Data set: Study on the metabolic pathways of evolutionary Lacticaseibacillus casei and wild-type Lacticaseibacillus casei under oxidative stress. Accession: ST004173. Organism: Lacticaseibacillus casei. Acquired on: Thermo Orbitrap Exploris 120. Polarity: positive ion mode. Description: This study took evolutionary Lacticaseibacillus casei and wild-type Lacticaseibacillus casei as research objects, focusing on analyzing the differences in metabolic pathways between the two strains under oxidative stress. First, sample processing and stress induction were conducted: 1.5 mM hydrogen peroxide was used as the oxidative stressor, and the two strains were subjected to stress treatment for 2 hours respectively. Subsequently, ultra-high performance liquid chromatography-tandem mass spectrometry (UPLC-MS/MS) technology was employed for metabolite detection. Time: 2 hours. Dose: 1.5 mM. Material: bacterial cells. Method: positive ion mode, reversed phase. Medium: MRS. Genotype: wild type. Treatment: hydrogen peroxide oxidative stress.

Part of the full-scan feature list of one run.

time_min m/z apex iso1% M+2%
0.99 633.074 2.9e6 41 -
0.99 188.121 1.9e6 - -
1.00 219.134 9.8e6 10 -
1.00 361.172 9.4e6 16 -
1.00 229.975 7.0e6 5 15
1.00 116.071 6.5e6 - -
1.00 133.515 5.8e6 - -
1.00 271.001 5.6e6 8 11
1.00 313.012 5.0e6 - -
1.00 442.054 5.0e6 24 16
1.00 294.181 4.3e6 15 -
1.00 282.118 3.8e6 18 -
1.00 359.017 3.5e6 - -
1.00 329.182 2.0e6 - -
1.00 315.012 1.9e6 - -
1.00 113.034 7.4e6 8 -
1.00 74.096 4.3e6 - -
1.00 147.594 4.2e6 - -
1.00 289.139 3.2e6 - -
1.00 558.252 2.8e6 - -
1.00 180.136 2.2e6 - -
1.00 177.523 2.1e6 - -
1.00 258.145 2.1e6 - -
1.00 224.996 2.0e6 - -
1.01 275.171 7.4e6 13 -
1.01 331.663 3.0e6 44 -
1.01 213.123 1.2e7 9 -
1.01 486.231 5.4e6 20 -
1.01 249.145 2.5e6 25 -
1.02 113.035 1.2e7 5 -
1.02 245.077 8.8e6 10 -
1.02 216.098 2.0e6 - -
1.02 331.198 4.1e6 15 -
1.03 322.143 5.4e6 12 -
1.03 283.129 3.3e6 16 -
1.03 314.092 2.3e6 - -
1.03 375.224 2.1e6 - -
1.03 237.135 9.4e6 14 -
1.03 297.108 6.6e6 16 -
1.03 326.124 4.5e6 20 -
1.03 389.239 2.2e6 - -
1.04 173.116 6.8e6 14 -
1.04 414.198 5.3e6 - -
1.04 188.116 4.2e6 16 -
1.04 195.123 3.8e6 15 -
1.04 408.198 2.3e6 - -
1.04 241.616 1.8e6 - -
1.04 98.512 8.7e6 - -
1.04 212.103 5.4e6 11 -
1.04 501.231 4.3e6 26 -
1.05 262.140 7.9e6 11 -
1.05 491.210 4.2e6 19 -
1.05 231.632 2.1e6 - -
1.05 485.308 2.1e6 27 -
1.05 306.668 1.9e6 - -
1.05 348.071 1.3e7 12 -
1.05 472.204 8.5e6 23 -
1.05 328.174 7.4e6 39 -
1.05 289.151 5.4e6 11 -
1.05 526.262 4.2e6 27 -
1.05 491.757 3.5e6 52 -
1.05 190.071 2.6e6 - -
1.05 200.121 1.9e6 - -
1.06 345.177 1.0e7 12 -
1.06 269.161 4.6e6 - -
1.06 405.198 4.6e6 - -
1.06 188.121 2.9e6 - -
1.06 317.218 2.7e6 - -
1.06 107.599 2.4e6 - -
1.06 362.086 3.9e6 - -
1.06 171.113 3.5e6 - -
1.06 261.090 2.5e6 - -
1.06 357.176 2.3e6 - -
1.06 200.103 2.3e6 - -
1.06 252.132 2.3e6 29 -
1.06 462.220 2.2e6 - -
1.06 362.156 1.8e6 - -
1.07 304.150 1.3e7 13 9
1.07 236.150 1.3e7 21 -
1.07 123.044 9.6e6 - -
1.07 303.166 6.5e6 14 -
1.07 451.711 5.2e6 52 -
1.07 554.305 4.1e6 - -
1.07 542.186 3.4e6 32 -
1.07 442.165 2.9e6 - -
1.07 184.618 2.1e6 - -
1.07 574.247 1.3e7 29 5
1.07 412.171 6.8e6 22 -
1.07 147.044 6.2e6 13 -
1.07 334.161 5.9e6 18 -
1.07 471.293 5.3e6 19 -
1.07 183.079 5.0e6 - -
1.07 558.749 3.9e6 77 -
1.07 517.225 3.2e6 28 -
1.07 375.187 2.9e6 - -
1.07 447.220 2.9e6 - -
1.07 363.155 2.5e6 - -
1.07 424.171 2.4e6 - -
1.07 333.177 2.4e6 - -
1.07 357.189 2.3e6 - -
